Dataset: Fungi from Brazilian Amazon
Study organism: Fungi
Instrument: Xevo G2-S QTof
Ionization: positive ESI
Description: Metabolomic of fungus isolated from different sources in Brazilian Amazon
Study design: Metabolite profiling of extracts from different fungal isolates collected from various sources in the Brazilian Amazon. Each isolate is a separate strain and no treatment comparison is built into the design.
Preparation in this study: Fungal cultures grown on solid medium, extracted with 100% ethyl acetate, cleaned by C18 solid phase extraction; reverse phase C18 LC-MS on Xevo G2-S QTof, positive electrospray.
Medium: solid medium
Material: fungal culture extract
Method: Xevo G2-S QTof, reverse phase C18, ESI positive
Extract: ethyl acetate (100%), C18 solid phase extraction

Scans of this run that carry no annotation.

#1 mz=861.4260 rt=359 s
MZ: 697.341 709.321 709.347 709.376 710.320 710.346 710.374 711.324 711.375 861.424
RA: 2.8 39.3 74.1 100.0 21.6 25.6 51.7 8.4 15.8 15.0

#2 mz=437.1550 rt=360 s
MZ: 233.078 309.108 323.131 335.127 345.118 347.156 350.154 363.127 365.169 419.153
RA: 100.0 13.7 16.3 38.9 14.5 22.4 17.5 14.4 22.3 13.6

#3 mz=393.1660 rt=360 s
MZ: 393.167 393.663
RA: 100.0 0.7

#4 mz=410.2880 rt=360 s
MZ: 111.081 114.052 139.074 149.060 245.072 339.147 339.164 364.284 393.124 393.141
RA: 25.0 51.7 100.0 25.7 28.8 33.0 51.6 97.8 24.4 32.5

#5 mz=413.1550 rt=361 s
MZ: 111.081 121.064 139.075 149.060 177.091 195.065 245.081 339.163 340.167 367.164
RA: 35.2 20.9 100.0 49.2 31.0 16.1 19.3 71.7 17.1 17.5

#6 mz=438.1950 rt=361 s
MZ: 111.084 139.075 233.067 233.083 234.080 234.097 336.138 366.165 366.192 420.162
RA: 22.4 24.3 26.8 100.0 45.4 25.2 23.1 22.2 20.7 23.8

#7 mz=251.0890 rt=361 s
MZ: 233.083 234.077 234.092 235.099 251.093
RA: 75.0 5.3 7.5 1.9 100.0

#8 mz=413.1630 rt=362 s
MZ: 139.078 149.061 167.073 191.074 195.069 339.166 367.161 368.166 395.156 413.168
RA: 36.4 8.5 10.4 7.8 18.0 14.6 26.9 8.5 4.0 100.0

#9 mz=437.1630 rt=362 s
MZ: 233.085 347.155 347.174 365.181 366.176 366.196 375.174 393.177 419.159 420.158
RA: 25.5 12.7 26.2 100.0 11.0 14.0 12.4 49.8 62.0 22.6

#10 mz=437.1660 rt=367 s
MZ: 365.183 375.151 375.174 393.178 394.164 394.188 395.193 419.150 419.171 420.171
RA: 14.5 3.8 3.6 100.0 10.0 22.3 3.9 9.9 8.7 3.5

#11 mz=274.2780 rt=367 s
MZ: 102.092 103.091 106.087 212.232 212.246 230.242 230.258 256.249 256.266 274.277
RA: 91.9 3.9 100.0 4.7 3.9 7.0 4.2 4.7 27.0 72.9

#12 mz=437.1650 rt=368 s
MZ: 233.081 347.169 365.177 365.194 366.190 375.167 393.159 393.184 419.136 419.166
RA: 36.6 18.8 100.0 38.7 23.9 21.7 27.5 37.8 27.1 38.3

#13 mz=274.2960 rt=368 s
MZ: 102.087 102.095 106.083 106.090 110.023 111.023 120.019 230.240 230.249 230.260
RA: 77.2 39.3 27.9 57.9 30.3 46.8 41.5 30.7 100.0 35.7

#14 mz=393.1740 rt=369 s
MZ: 351.124 352.122 352.140 360.137 361.142 363.129 364.133 375.161 376.172 393.171
RA: 31.2 4.6 3.8 48.9 13.9 7.5 7.6 13.4 3.1 100.0

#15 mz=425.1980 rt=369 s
MZ: 309.110 346.118 349.105 351.088 365.101 374.118 377.100 389.137 407.147 408.151
RA: 7.5 22.4 9.1 23.2 30.7 13.4 28.6 47.8 100.0 25.6

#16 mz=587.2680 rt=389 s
MZ: 339.168 365.146 367.161 381.177 409.172 472.162 485.170 499.185 514.210 515.222
RA: 32.7 72.3 63.8 60.7 100.0 32.3 21.6 66.7 59.5 23.8

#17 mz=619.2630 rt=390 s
MZ: 393.169 407.181 409.160 409.184 515.214 568.234 568.264 569.248 573.253 601.260
RA: 52.9 28.7 33.2 48.2 28.6 52.0 100.0 44.1 29.6 50.1

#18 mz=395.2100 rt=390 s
MZ: 323.095 324.099 325.112 332.108 347.132 353.142 362.155 363.159 365.143 366.148
RA: 76.6 17.4 23.2 35.4 33.0 70.8 100.0 26.5 76.1 27.2

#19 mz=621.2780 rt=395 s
MZ: 355.150 355.168 356.165 381.183 393.161 393.186 397.175 409.155 409.177 585.265
RA: 45.5 85.7 27.9 29.8 34.3 39.9 31.3 41.3 100.0 40.0

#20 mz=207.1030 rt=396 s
MZ: 102.033 137.060 143.081 143.089 161.099 171.082 174.063 174.073 189.087 189.097
RA: 46.1 41.5 25.7 43.6 26.1 26.8 91.2 52.0 88.2 100.0

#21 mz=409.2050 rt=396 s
MZ: 130.050 323.133 365.156 365.171 366.284 366.307 367.154 393.174 407.194 409.204
RA: 10.5 9.5 15.6 20.6 13.7 19.5 15.5 12.1 15.9 100.0

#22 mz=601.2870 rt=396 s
MZ: 393.158 393.177 394.175 405.161 405.181 539.248 540.236 540.268 583.286 601.294
RA: 39.0 100.0 28.7 18.4 18.7 77.1 18.7 16.3 24.0 18.6

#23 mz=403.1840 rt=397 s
MZ: 262.188 381.178 393.169 393.190 394.178 394.664 394.686 395.187 396.194 403.186
RA: 7.9 7.0 13.5 5.1 61.1 7.4 24.8 42.6 9.5 100.0

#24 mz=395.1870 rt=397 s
MZ: 353.122 353.137 353.159 362.155 363.152 363.173 365.148 377.159 377.186 395.190
RA: 4.4 16.9 8.2 32.4 4.8 3.4 9.0 3.4 9.3 100.0

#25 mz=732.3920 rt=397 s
MZ: 395.236 396.214 396.224 396.244 396.259 453.257 453.282 454.259 454.289 484.330
RA: 100.0 4.1 9.5 12.5 5.8 12.4 43.7 7.3 13.7 4.4

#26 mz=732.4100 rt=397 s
MZ: 701.342
RA: 100.0

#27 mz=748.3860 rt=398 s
MZ: 500.282 500.305 500.333 732.346 732.382 732.414 732.436 733.386 733.420 748.394
RA: 2.2 3.8 4.3 2.2 6.1 4.3 2.0 2.2 3.4 100.0

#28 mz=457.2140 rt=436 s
MZ: 189.092 191.110 205.084 207.101 219.102 221.076 221.088 233.078 233.091 235.097
RA: 11.0 7.6 50.8 79.9 100.0 9.2 10.8 45.4 12.2 59.8

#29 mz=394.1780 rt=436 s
MZ: 295.136 295.147 378.122 394.176
RA: 0.5 0.6 0.6 100.0

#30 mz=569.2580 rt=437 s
MZ: 483.148 483.171 483.193 492.167 525.215 525.242 526.200 526.231 527.208 527.232
RA: 3.9 7.4 4.6 4.8 100.0 37.2 12.4 41.0 3.9 4.3

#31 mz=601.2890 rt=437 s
MZ: 393.156 393.172 393.186 407.168 407.182 585.239 601.289
RA: 1.9 3.6 0.8 1.3 1.1 0.9 100.0

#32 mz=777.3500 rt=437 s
MZ: 407.178 408.187 583.266 715.276 715.316 715.340 716.288 716.317 716.349 777.346
RA: 100.0 19.7 13.9 15.4 26.4 38.0 13.0 28.2 9.5 96.4

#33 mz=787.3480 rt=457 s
MZ: 381.167 381.181 393.148 393.180 407.158 407.182 408.160 408.181 408.202 773.329
RA: 3.4 3.4 7.1 5.6 14.0 100.0 6.2 16.0 8.7 8.7

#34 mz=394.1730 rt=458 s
MZ: 352.175 364.164 377.187 379.158 380.140 380.156 380.174 381.153 381.176 382.179
RA: 13.3 11.1 12.8 12.8 31.3 63.8 64.9 48.3 100.0 21.1

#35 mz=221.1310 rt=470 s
MZ: 151.075 163.074 165.093 178.102 179.104 188.090 193.123 203.103 205.086 206.092
RA: 83.1 36.3 31.0 55.1 38.2 41.6 100.0 28.8 39.5 32.4

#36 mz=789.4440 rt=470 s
MZ: 393.174 407.166 407.192 408.180 408.202 747.299 747.333 748.289 748.324 773.316
RA: 10.3 43.5 100.0 19.5 16.4 10.8 20.7 6.0 7.5 7.1

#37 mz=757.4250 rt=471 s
MZ: 393.168 394.159 394.182 395.182
RA: 100.0 18.0 13.2 2.9

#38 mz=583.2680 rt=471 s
MZ: 102.028 509.235 539.215 539.248 540.222 540.253 541.211 541.229 541.249 542.239
RA: 6.8 6.2 35.8 100.0 19.8 27.9 10.7 9.9 4.9 6.6

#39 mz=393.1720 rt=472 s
MZ: 251.094 352.037 380.168 384.688
RA: 100.0 74.2 54.8 58.1

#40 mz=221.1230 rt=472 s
MZ: 135.075 135.083 145.064 151.074 163.068 163.079 177.094 188.081 205.077 205.088
RA: 60.6 52.3 38.0 35.3 77.2 84.8 33.1 39.5 46.2 100.0

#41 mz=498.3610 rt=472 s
MZ: 393.157 393.660 393.687 394.174 481.216 481.236 498.362
RA: 0.7 1.7 1.1 0.9 0.8 0.5 100.0

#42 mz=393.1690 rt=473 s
MZ: 233.069 233.083 323.088 325.149 375.143 375.173 376.158 379.142 381.180 393.168
RA: 1.7 3.9 1.6 1.5 1.7 2.5 1.7 1.9 1.7 100.0
